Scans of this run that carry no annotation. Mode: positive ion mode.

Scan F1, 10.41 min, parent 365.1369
[[365.1359,100.00];[81.0604,10.28];[300.8792,9.58];[336.8906,7.80];[185.8919,7.45];[282.8459,6.74];[298.8627,6.74];[226.9565,6.03];[284.2882,6.03];[316.7596,6.03];[277.0798,4.61];[320.8594,4.61];[275.8807,4.25]]

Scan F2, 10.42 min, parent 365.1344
[[365.1346,100.00];[226.9487,24.44];[363.2923,16.16];[151.0970,12.41];[241.1917,11.28];[348.0514,10.90];[318.8926,9.77];[99.1139,9.40];[211.1466,9.40];[184.8907,9.02];[320.8787,9.02];[228.0522,8.65];[288.0667,8.27];[244.8420,7.89];[363.1677,7.89];[277.1418,7.52];[281.8742,7.52];[156.9645,6.77];[323.8871,6.77];[123.1155,6.02];[298.8835,6.02]]

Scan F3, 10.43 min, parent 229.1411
[[229.1391,100.00];[211.1267,13.22];[159.0940,12.59];[81.0706,11.61];[172.0982,10.00];[119.9730,9.36];[144.0988,7.74];[163.9659,7.10];[118.9699,6.45];[193.1206,6.45];[212.1303,5.81];[187.0898,5.48];[137.0529,4.19]]

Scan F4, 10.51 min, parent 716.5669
[[184.0727,100.00];[264.2669,51.17];[573.4850,22.85];[698.5566,21.44];[536.5060,12.65];[537.5093,12.10];[714.5051,9.84];[699.5524,9.75];[518.4976,9.25];[252.2715,9.02];[574.4840,7.48];[265.2705,7.21];[506.4955,5.80];[282.2768,5.67];[185.0769,4.26];[519.4913,3.45];[575.4842,3.40];[121.1011,3.04];[700.5696,2.81];[714.6619,2.63];[272.2616,2.49];[247.2403,2.36]]

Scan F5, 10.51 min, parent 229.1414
[[229.1405,100.00];[211.1245,20.61];[189.9715,12.02];[135.0943,11.59];[152.9480,11.59];[187.9785,11.16];[186.9825,10.30];[203.1495,9.01];[186.1378,7.73];[144.9906,6.87];[157.1130,4.72]]

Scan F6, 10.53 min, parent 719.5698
[[184.0737,100.00];[719.5726,27.93];[264.2692,26.54];[698.5560,15.16];[536.5004,12.79];[699.5554,12.27];[185.0766,10.42];[518.4905,5.91];[252.2693,5.71];[265.2737,5.12];[520.5107,5.12];[125.0011,4.44];[506.4934,3.61];[537.5062,3.09];[519.4934,3.03];[575.4948,2.65];[184.0360,2.51];[247.2501,2.30];[253.2761,2.13];[716.5283,2.13]]

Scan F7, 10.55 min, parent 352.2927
[[264.2677,100.00];[184.0755,96.00];[343.7835,34.38];[350.2052,27.22];[343.2935,26.78];[135.1202,20.98];[184.0538,15.17];[184.8936,14.28];[215.1140,14.28];[149.1151,13.39];[273.1085,13.39];[350.3394,12.05];[306.9088,11.61];[81.0726,11.16];[86.0973,11.16];[309.1831,11.16];[313.3141,11.16];[262.2538,10.27];[306.1492,10.27];[214.8719,8.93];[224.1825,8.93];[308.9514,8.93]]

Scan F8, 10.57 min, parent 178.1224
[[178.1236,100.00];[119.0490,20.94];[101.0045,19.64];[153.9349,9.05];[120.0469,5.17]]

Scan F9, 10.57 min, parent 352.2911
[[184.0729,100.00];[264.2675,56.98];[343.2853,27.91];[265.2718,23.02];[343.7851,10.92];[315.2588,5.66];[239.2345,4.74];[185.0727,4.34];[343.2479,4.34];[222.2239,3.95];[314.2418,3.81];[344.2929,3.81];[186.0792,3.55];[279.0747,3.55];[264.1967,3.42];[350.1409,3.42];[125.0029,3.16];[198.0477,3.16];[237.2322,3.16];[240.1384,3.16];[310.9467,3.16];[95.0866,2.89]]

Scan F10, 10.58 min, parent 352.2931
[[184.0733,100.00];[264.2694,56.05];[343.2913,25.59];[265.2692,14.99];[95.0860,7.23];[109.1020,7.10];[125.0002,7.10];[343.7884,5.55];[185.0745,5.30];[334.2520,4.91];[315.7622,4.78];[158.9744,4.00];[211.1339,4.00];[186.0769,3.88];[235.0543,3.88];[343.7112,3.88];[216.9243,3.62];[350.1711,3.62];[141.1489,3.49];[196.0048,3.36];[264.2069,3.36];[270.1329,3.36]]

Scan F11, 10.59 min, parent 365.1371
[[365.1343,100.00];[226.9567,16.94];[201.9170,13.62];[190.9002,13.29];[240.2309,11.30];[243.1887,11.30];[363.2907,11.30];[173.1355,10.96];[125.1342,10.63];[149.1364,10.30];[161.1351,10.30];[139.1410,9.64];[175.1468,9.64];[279.1402,9.64];[205.0935,9.30];[135.1205,8.97];[227.1798,8.64];[229.1897,8.64];[262.8908,8.64];[363.2196,8.64];[240.1257,8.31];[147.1170,7.97]]

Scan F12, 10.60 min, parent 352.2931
[[184.0735,100.00];[264.2688,55.37];[343.2870,30.62];[265.2713,22.25];[343.7803,10.63];[256.2660,8.50];[344.2780,7.75];[183.7984,6.12];[125.0014,5.75];[334.1292,5.50];[147.0809,4.75];[86.0975,4.25];[308.6738,4.13];[133.9924,4.00];[282.9217,3.75];[184.0202,3.50];[126.0051,3.25];[196.1399,3.25];[343.3498,3.25];[239.2279,3.12];[292.1075,3.00];[352.2928,3.00]]

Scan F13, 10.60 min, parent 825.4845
[[305.9808,100.00];[825.4824,82.37];[184.0716,55.27];[306.9780,15.19];[648.4615,9.46];[303.9875,9.11];[823.5024,5.84];[104.1058,5.61];[246.9020,5.49];[146.9847,4.67];[718.2053,4.67];[307.9792,4.56];[823.5772,4.56];[707.5578,4.44];[822.0490,4.32];[822.5552,4.21];[823.4434,4.21];[466.3062,4.09];[823.9359,4.09];[283.9961,3.97];[113.0862,3.74];[206.0539,3.74]]

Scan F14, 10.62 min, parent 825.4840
[[305.9816,100.00];[184.0740,57.42];[825.4858,50.54];[306.9835,10.07];[246.9106,7.85];[303.9863,7.21];[305.9478,6.19];[823.4955,6.03];[707.5449,5.23];[822.0194,4.76];[808.5891,4.20];[810.5950,4.12];[542.4866,4.04];[307.9834,3.96];[324.0029,3.65];[146.9864,3.17];[645.4785,3.17];[775.9981,3.09];[506.3753,2.70];[570.2366,2.70];[648.4628,2.70];[769.4462,2.62]]

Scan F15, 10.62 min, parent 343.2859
[[184.0729,100.00];[264.2668,51.22];[265.2676,18.36];[341.2626,17.53];[341.2895,16.99];[125.0027,8.76];[143.0048,8.22];[79.0539,7.67];[241.0297,7.67];[184.0425,7.12];[265.1784,7.12];[91.9814,6.03];[245.1081,5.75];[302.9716,5.75];[256.2627,5.48];[298.0988,5.48];[341.3568,5.48];[251.9009,4.93];[163.0764,4.38];[327.2508,4.38];[185.0773,3.84]]

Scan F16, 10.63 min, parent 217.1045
[[217.1053,100.00];[147.0924,14.43];[152.0487,13.75];[164.8277,6.19];[203.8905,5.15]]

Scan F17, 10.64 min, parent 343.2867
[[184.0744,100.00];[264.2672,72.02];[265.2677,26.61];[256.2648,20.41];[124.9992,11.01];[273.7238,10.78];[262.8244,9.86];[264.2063,9.17];[343.2829,8.26];[138.0252,7.57];[341.2700,7.57];[185.0817,7.34];[82.0700,6.65];[81.0567,6.42];[303.8412,6.42];[95.0851,5.96];[341.2412,5.96];[157.1185,5.73];[137.1363,5.51];[163.0744,5.04];[184.0450,5.04];[331.3036,4.59]]

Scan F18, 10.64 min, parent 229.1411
[[229.1415,100.00];[184.8882,17.18];[161.0206,12.12];[190.0974,11.45];[124.0850,10.77];[154.1632,9.77];[162.9973,7.75];[167.0597,7.41];[147.9548,6.73];[145.9539,6.40]]

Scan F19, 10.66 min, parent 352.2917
[[184.0739,100.00];[264.2669,65.48];[343.2843,26.12];[343.7874,12.82];[265.2715,10.07];[185.0776,6.43];[86.0957,6.10];[124.9977,5.04];[256.2686,5.04];[257.2694,3.25];[266.2739,3.13];[133.0906,2.69];[216.9229,2.63];[82.0672,2.57];[99.1171,2.46];[104.1097,2.29];[239.2345,2.13];[344.2954,2.01]]

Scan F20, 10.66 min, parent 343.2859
[[184.0719,100.00];[264.2696,76.76];[341.2752,20.17];[265.2693,14.28];[98.9819,10.36];[185.0767,10.08];[263.8866,9.24];[290.1468,8.12];[239.2421,7.84];[99.1191,7.56];[124.9994,7.00];[140.0647,6.72];[191.1745,6.72];[195.8952,6.16];[189.1288,5.88];[269.1969,5.88];[301.0889,5.88];[194.1976,5.32];[256.2631,5.04];[221.9130,4.48];[275.9162,4.48];[285.8239,4.48]]

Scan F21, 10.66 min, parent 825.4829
[[184.0729,100.00];[305.9812,88.13];[825.4806,53.66];[306.9810,21.59];[303.9852,9.34];[246.9083,7.22];[822.0114,6.78];[104.1081,6.57];[288.9820,5.62];[821.5619,4.89];[146.9815,3.94];[823.6047,3.57];[648.4791,3.35];[707.5505,3.06];[245.7628,2.92];[206.0552,2.84];[284.8113,2.77];[649.4667,2.77];[723.5369,2.77];[403.1640,2.63];[765.4995,2.55];[823.0521,2.55]]

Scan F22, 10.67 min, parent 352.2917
[[184.0732,100.00];[264.2687,66.94];[343.2880,31.03];[265.2688,13.88];[343.7888,11.94];[124.9999,8.80];[185.0740,3.63];[256.2658,3.49];[344.2860,3.14];[83.0865,2.61];[334.1202,2.17]]

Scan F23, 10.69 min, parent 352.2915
[[184.0727,100.00];[264.2686,63.04];[265.2719,12.71];[343.2863,11.65];[343.7908,6.11];[185.0781,5.39];[124.9979,4.95];[256.2609,3.83];[266.2841,3.64];[97.0986,2.76];[85.1014,2.62];[86.0974,2.52];[93.0683,2.23];[166.0537,2.04]]

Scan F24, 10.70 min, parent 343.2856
[[184.0730,100.00];[264.2678,43.07];[341.2666,16.87];[265.2702,15.82];[343.2889,12.66];[284.8112,10.37];[162.9075,8.79];[256.2621,8.26];[95.0851,5.62];[264.2282,5.45];[224.1708,5.27];[266.2815,5.27];[216.9167,4.92];[183.9986,4.57];[266.2239,4.04];[80.9489,3.87];[105.0310,3.87];[185.0662,3.87];[280.9080,3.87];[96.0704,3.69];[245.1478,3.52];[301.1368,3.52]]

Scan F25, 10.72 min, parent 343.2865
[[264.2691,100.00];[184.0743,93.46];[343.2864,34.03];[185.0747,16.75];[341.2647,14.14];[266.2744,10.73];[341.2044,10.73];[292.2048,9.95];[86.0984,9.42];[341.3270,9.16];[341.1135,8.90];[314.1743,8.37];[259.2118,8.12];[137.1324,7.86];[235.8820,7.33];[265.2732,7.33];[341.6585,7.07];[251.0553,6.81];[313.1627,6.81];[274.8117,6.28];[301.1795,5.24];[288.0754,4.71]]

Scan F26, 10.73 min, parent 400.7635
[[389.2593,100.00];[184.0728,91.94];[390.2514,58.06];[389.7562,51.76];[380.2491,29.03];[371.2526,27.98];[390.7564,27.98];[293.1584,21.68];[287.0128,16.78];[399.2176,16.09];[117.9838,15.38];[201.0890,14.69];[391.2627,13.28];[370.7434,12.94];[257.1107,12.59];[270.0107,12.59];[388.2366,12.24];[283.1435,11.89];[380.7487,11.89];[219.9123,11.54];[340.1572,11.54];[168.0405,11.19]]

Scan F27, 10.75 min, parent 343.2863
[[184.0728,100.00];[264.2670,54.49];[341.2647,20.09];[265.2669,14.78];[185.0762,14.32];[163.0704,8.54];[81.0713,7.62];[340.8028,6.93];[293.9250,6.70];[322.7618,6.70];[225.1073,6.46];[275.1211,6.23];[319.0376,5.77];[152.0516,5.54];[86.0948,5.31];[282.9056,5.08];[90.9761,4.85];[264.2264,4.85];[301.2312,4.85];[124.9997,4.16];[240.2312,2.54]]

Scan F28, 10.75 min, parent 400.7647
[[184.0762,100.00];[380.2539,84.72];[389.7544,61.87];[390.2580,44.97];[389.2521,37.74];[371.7578,24.90];[264.2675,21.69];[399.2220,20.48];[185.0801,19.27];[399.2599,19.27];[258.0025,18.87];[380.7580,18.07];[287.1539,16.87];[381.0133,16.87];[86.1002,15.66];[398.3365,14.86];[297.1588,14.45];[388.2617,14.45];[398.2718,13.66];[219.0647,13.26];[248.0718,13.26];[309.0143,13.26]]

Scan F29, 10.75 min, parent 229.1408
[[229.1407,100.00];[171.0551,14.59];[189.1025,10.71];[142.9926,9.23];[119.9729,7.44];[174.0793,7.44];[130.0865,7.14];[215.0072,5.95];[156.9906,5.06]]

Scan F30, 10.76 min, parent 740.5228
[[599.5060,100.00];[740.5297,70.61];[738.5530,50.10];[600.5070,41.26];[184.0743,40.84];[597.4866,33.06];[306.2824,12.72];[598.4878,12.32];[135.1159,6.89];[311.2625,6.65];[313.2704,5.51];[337.2703,5.43];[486.3368,4.70];[599.4412,4.70];[601.5006,4.54];[101.0716,4.38];[117.0659,4.21];[239.2460,3.56];[557.0905,3.56];[95.0871,3.32];[92.0542,3.24];[161.1325,3.16]]

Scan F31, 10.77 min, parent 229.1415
[[229.1406,100.00];[120.9670,9.60];[185.0750,7.03];[83.0110,6.56];[172.0752,6.32];[201.9669,6.09];[157.1166,5.86];[129.9730,4.45];[145.0747,3.98];[171.1012,3.98];[163.9683,3.04]]

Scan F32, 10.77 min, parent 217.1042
[[217.1062,100.00];[162.1232,12.21];[110.0714,11.02];[177.1206,10.63];[117.9609,9.06];[136.1126,9.06];[176.0945,9.06];[201.0251,8.66];[134.0921,8.27];[174.1478,7.87];[82.9453,7.09];[135.9248,7.09];[189.1027,4.33]]

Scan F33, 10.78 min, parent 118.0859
[[118.0873,100.00];[100.0826,6.19];[78.0122,5.71];[76.9315,5.00]]

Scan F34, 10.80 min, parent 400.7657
[[184.0745,100.00];[389.2571,85.11];[390.2550,38.04];[390.7600,28.03];[389.7588,24.17];[380.2594,17.22];[212.0563,16.71];[387.7511,16.46];[381.2745,14.90];[381.2531,13.88];[372.2587,13.37];[160.0663,12.08];[190.9123,11.57];[230.0956,11.31];[380.7513,10.80];[371.2417,10.54];[185.0783,10.03];[379.2602,10.03];[236.9371,9.51];[399.1943,9.00];[213.0479,8.74];[208.0639,8.48]]

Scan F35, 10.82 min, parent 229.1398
[[229.1396,100.00];[188.1193,7.95];[161.0087,7.71];[153.1389,7.23];[204.9955,6.99];[145.9563,6.26];[184.8885,6.26];[171.0873,5.78];[189.1071,5.54];[190.1021,5.30];[203.0977,5.30];[212.1257,5.06];[188.9771,4.82];[155.9719,4.58];[182.8466,4.58];[186.9765,3.13]]

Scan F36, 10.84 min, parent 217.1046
[[217.1060,100.00];[175.0696,15.11];[171.9520,11.24];[117.9566,10.47];[135.0782,9.30];[176.0957,9.30];[80.9506,7.37];[194.9677,6.59]]

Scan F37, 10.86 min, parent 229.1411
[[229.1407,100.00];[189.1199,11.32];[181.9509,10.24];[157.0550,7.82];[206.1214,7.28];[212.1588,7.01];[178.1218,6.74];[188.9038,6.74];[194.1602,6.20];[77.0034,5.66];[200.9701,5.66];[182.8922,5.39];[167.1073,5.12];[121.0293,4.85];[163.9651,4.85];[186.1853,4.85];[143.9767,4.58]]

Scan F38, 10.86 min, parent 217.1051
[[217.1043,100.00];[80.9475,19.48];[203.9571,7.01];[177.0796,6.49];[151.9385,6.23];[136.1136,5.98];[142.1250,5.98];[158.0946,5.45];[130.9660,4.68]]

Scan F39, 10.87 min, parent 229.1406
[[229.1424,100.00];[189.0969,8.97];[163.9670,8.37];[189.1146,6.57];[148.0819,5.78];[188.0848,4.98];[109.0665,4.78];[117.9610,4.58];[122.0693,4.38];[163.9437,4.18];[169.0769,4.18];[181.9691,4.18];[188.1149,4.18];[108.0366,3.98];[212.1857,3.98];[211.0445,3.19];[211.1320,3.19];[156.1426,2.99]]

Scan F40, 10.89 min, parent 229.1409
[[229.1392,100.00];[132.9516,10.89];[91.9851,8.66];[162.0045,8.66];[213.0614,8.66];[204.9670,8.38];[184.8901,7.54];[118.9660,7.26];[90.9788,6.43];[153.1376,6.43];[181.9777,6.43];[119.9736,6.15];[188.0553,6.15];[211.1276,5.87];[167.0666,5.59];[173.0892,5.59];[186.9811,5.03];[149.0722,3.35]]

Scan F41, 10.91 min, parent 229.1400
[[229.1431,100.00];[163.9683,17.48];[118.1091,9.33];[157.0276,7.46];[212.1303,6.99];[150.9561,6.76];[149.0734,5.83];[172.0899,5.83];[174.9980,5.83];[201.0853,5.83];[188.9763,4.66];[148.0851,3.73];[186.9778,3.73];[188.9248,3.03];[189.1176,3.03]]

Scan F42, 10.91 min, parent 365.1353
[[365.1363,100.00];[201.1642,8.86];[149.0233,8.41];[363.2862,8.41];[85.0860,7.73];[363.1822,7.73];[320.8743,7.50];[163.0013,6.14];[326.2677,6.14];[95.0866,5.68];[153.9590,5.68];[340.3544,5.00];[269.2213,4.77];[184.8902,4.54];[211.0904,4.54];[255.2081,4.54];[270.8899,4.32];[282.3204,4.09];[304.9927,4.09];[252.8737,3.86];[159.1149,3.64];[299.8851,3.64]]

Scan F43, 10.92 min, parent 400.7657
[[389.2613,100.00];[184.0732,97.75];[390.2561,47.36];[389.7545,46.61];[380.2487,37.60];[381.2484,20.30];[171.0082,16.92];[244.2789,15.78];[391.0693,15.42];[389.2122,13.90];[381.3767,13.16];[233.0618,12.78];[372.2589,12.41];[378.2509,12.41];[383.0136,12.41];[80.0510,12.03];[307.1477,12.03];[390.7519,12.03];[176.0585,11.65];[185.0780,11.28];[286.1459,11.28];[366.1012,11.28]]

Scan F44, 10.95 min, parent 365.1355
[[365.1351,100.00];[97.1034,11.44];[309.1316,7.63];[221.2328,7.35];[270.8981,7.35];[322.1468,7.35];[363.1735,6.81];[285.8177,6.54];[348.1432,6.54];[283.8722,6.27];[162.9655,5.99];[241.1970,5.18];[165.0682,4.90];[363.2686,4.36];[270.2815,4.09];[192.0560,3.81];[215.1797,3.81];[363.2264,3.54];[361.7800,3.27]]

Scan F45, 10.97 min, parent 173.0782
[[173.0794,100.00];[130.0651,21.15];[145.0475,7.17]]

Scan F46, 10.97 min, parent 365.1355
[[365.1350,100.00];[226.9583,12.65];[184.8963,7.67];[252.1185,7.67];[363.2883,7.00];[215.9900,6.55];[339.9778,6.55];[168.0693,6.32];[283.8757,6.09];[342.8801,5.87];[81.0697,5.64];[135.1129,5.42];[359.1566,5.42];[90.9769,4.74];[252.8827,4.74];[363.1811,4.74];[147.1205,4.51];[336.0930,4.51];[204.9813,4.29];[335.8176,4.29];[243.0967,4.06];[298.9202,4.06]]

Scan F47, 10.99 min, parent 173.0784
[[173.0786,100.00];[130.0617,17.19];[112.0485,9.17];[146.0975,8.02];[131.0473,5.73];[131.9510,5.44];[133.9288,4.58]]

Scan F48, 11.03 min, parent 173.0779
[[173.0787,100.00];[130.0585,19.47];[156.0761,8.53];[151.9397,7.88];[132.9929,6.13];[130.1037,5.91];[131.0837,5.25]]

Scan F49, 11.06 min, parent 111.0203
[[97.0107,100.00];[88.0065,74.02];[106.0135,45.85];[100.0151,37.92];[109.0173,19.13];[98.0066,15.16];[100.8887,12.27];[111.0214,10.11];[88.9953,8.30];[74.9379,6.14]]

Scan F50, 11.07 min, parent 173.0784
[[173.0783,100.00];[130.0620,39.94];[85.0792,8.33];[154.1218,7.29];[75.0439,6.60];[131.0627,5.90];[138.9420,3.82];[140.9453,3.82]]

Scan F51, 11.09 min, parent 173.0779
[[173.0777,100.00];[130.0609,25.00];[143.0153,13.28];[141.0081,12.89];[131.0640,10.16];[113.0326,7.03];[151.9361,6.64];[130.0240,6.25]]

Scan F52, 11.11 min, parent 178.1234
[[178.1238,100.00];[119.0488,22.33];[82.0611,7.45];[122.9071,5.50]]

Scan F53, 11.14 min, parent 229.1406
[[229.1407,100.00];[211.1249,7.98];[149.0713,7.16];[145.9551,5.52];[171.0984,5.32];[164.9732,4.91];[189.1145,4.91];[212.1003,4.91];[182.9745,4.50];[161.0163,3.88];[188.9080,3.88];[163.9654,3.48];[181.9709,3.07];[222.8625,2.45]]

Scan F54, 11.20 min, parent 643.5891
[[643.5807,100.00];[171.0150,49.41];[153.0016,32.06];[137.0079,27.34];[391.3049,26.17];[601.4899,25.59];[121.0105,20.00];[640.4798,13.82];[392.3076,11.18];[139.0275,9.70];[172.0123,9.70];[602.4922,8.83];[641.1854,8.83];[227.1732,8.53];[166.1263,8.23];[180.9790,8.23];[160.1606,7.65];[407.2920,7.65];[585.3206,7.65];[173.0090,7.35];[175.1338,7.35];[420.2838,7.35]]

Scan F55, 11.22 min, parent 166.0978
[[166.0972,100.00];[124.0872,31.81];[125.0884,12.50];[142.9678,10.99];[148.0874,9.85];[139.0863,8.33]]

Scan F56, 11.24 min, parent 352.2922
[[264.2685,100.00];[184.0740,99.51];[343.2853,32.54];[343.7880,7.50];[265.2708,6.51];[185.0815,6.27];[344.2924,5.28];[124.9980,5.04];[319.2293,4.05];[341.7067,3.93];[172.1093,3.81];[166.0809,3.69];[317.1065,3.56];[136.0759,3.44];[153.0566,3.44];[111.1145,3.32];[338.0761,3.32];[239.2349,3.20];[344.2252,3.20];[350.2401,3.20];[171.1758,3.07];[343.1341,3.07]]

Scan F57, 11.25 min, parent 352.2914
[[184.0728,100.00];[264.2677,57.13];[265.2744,19.57];[256.2624,17.16];[344.2845,16.36];[86.0975,16.09];[343.7842,15.82];[125.0000,14.75];[343.2833,11.53];[266.2719,10.99];[264.2398,9.65];[109.0266,9.11];[186.0808,7.51];[124.1147,7.24];[185.0779,7.24];[350.2879,6.97];[150.1130,6.70];[240.2310,6.70];[179.0659,6.43];[316.0968,5.90];[279.0933,5.36];[245.9600,5.09]]

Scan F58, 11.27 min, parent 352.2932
[[184.0714,100.00];[264.2694,60.01];[343.2829,58.94];[343.7862,30.52];[265.2723,12.10];[274.0995,10.00];[342.6729,10.00];[125.1329,9.47];[264.1823,8.16];[293.1450,7.89];[132.9722,7.63];[79.0553,7.10];[216.9230,7.10];[261.0362,7.10];[109.1036,6.84];[239.2289,6.84];[308.8964,6.84];[124.9848,6.32];[235.0942,6.32];[277.0359,6.32];[125.0031,6.05];[147.1131,6.05]]

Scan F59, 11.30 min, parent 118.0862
[[118.0879,100.00];[106.0183,7.26];[94.9441,6.79]]

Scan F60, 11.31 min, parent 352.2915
[[184.0742,100.00];[264.2668,57.52];[343.7968,18.76];[343.2918,18.52];[265.2723,17.77];[179.0335,10.86];[183.1745,8.15];[244.0747,7.90];[343.2236,7.90];[82.0648,7.41];[123.1194,7.41];[264.8311,7.41];[214.0754,7.16];[334.1134,6.92];[257.2700,6.42];[265.1705,6.42];[85.0987,5.93];[196.0653,5.68];[207.0953,5.68];[325.1689,5.43];[350.0642,5.43];[307.0231,5.18]]

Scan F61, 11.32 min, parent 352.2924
[[184.0724,100.00];[264.2671,44.82];[343.2834,25.54];[185.0751,12.92];[132.9906,8.21];[343.7905,8.06];[216.9243,6.99];[315.7531,6.99];[316.1032,6.69];[315.2631,6.38];[265.2663,5.62];[266.2730,5.62];[350.2818,5.32];[308.7455,5.01];[331.3016,4.56];[285.8102,4.41];[310.9465,4.41];[322.7532,4.41];[343.7130,4.25];[184.8484,3.80];[90.9759,3.65];[80.9467,3.49]]

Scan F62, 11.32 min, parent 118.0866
[[118.0859,100.00];[94.9636,7.06];[77.9430,6.13]]

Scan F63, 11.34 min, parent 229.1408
[[229.1399,100.00];[163.9629,8.40];[184.8910,7.65];[129.9664,6.90];[211.1251,6.53];[150.0640,6.16];[152.0752,4.48];[115.0568,4.29];[118.9693,4.29];[186.9533,4.29];[210.0839,4.10];[200.9713,3.73];[189.0993,3.36];[227.1492,2.98];[149.0735,2.42]]

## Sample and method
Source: Mus musculus
Acquired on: Bruker impact HD (Q-TOF)
Run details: time: embryonic day 15.5
Data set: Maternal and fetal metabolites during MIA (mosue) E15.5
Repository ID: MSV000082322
